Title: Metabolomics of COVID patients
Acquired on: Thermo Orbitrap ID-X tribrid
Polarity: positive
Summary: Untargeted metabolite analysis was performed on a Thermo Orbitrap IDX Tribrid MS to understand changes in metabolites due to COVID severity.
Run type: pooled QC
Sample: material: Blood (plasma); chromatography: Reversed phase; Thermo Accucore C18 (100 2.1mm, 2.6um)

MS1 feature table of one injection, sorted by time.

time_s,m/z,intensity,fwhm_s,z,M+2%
244,197.128,4.1e5,5,-,-
244,81.070,1.6e5,7,-,-
245,201.043,4.2e5,5,-,-
245,308.170,3.1e5,7,-,-
245,107.049,2.5e5,14,-,-
245,580.095,1.9e5,40,-,-
245,293.080,1.7e5,10,-,-
245,176.074,1.0e6,12,-,-
246,86.060,2.3e5,32,-,-
247,242.068,4.0e5,6,2,-
247,224.128,2.5e5,4,-,-
247,305.087,1.9e5,7,-,-
247,453.161,1.8e5,5,-,-
248,481.132,2.1e5,5,-,-
248,121.028,1.2e6,5,1,-
248,196.060,3.1e5,5,-,-
249,160.133,1.1e6,5,1,-
249,293.089,8.6e5,8,-,-
249,79.021,5.1e5,8,-,-
249,142.123,2.2e5,5,-,-
249,296.149,7.6e5,5,1,-
249,367.991,2.9e5,43,-,-
250,102.055,1.9e6,7,-,-
250,371.020,1.3e6,42,-,-
250,217.082,1.2e6,14,-,-
250,219.088,6.0e5,11,-,-
250,235.099,5.9e5,68,-,-
250,447.972,1.8e5,19,-,-
250,159.076,1.0e6,6,-,-
250,102.128,5.1e5,47,1,-
250,235.102,3.1e5,15,-,-
251,380.095,1.6e5,5,-,-
251,304.175,6.7e5,5,1,-
252,134.997,1.7e5,19,-,-
253,247.129,2.0e5,4,-,-
253,237.123,2.5e5,5,-,-
253,187.094,2.5e5,4,-,-
253,196.097,2.2e5,5,-,-
254,113.060,2.5e5,8,-,-
254,179.070,1.6e5,5,-,-
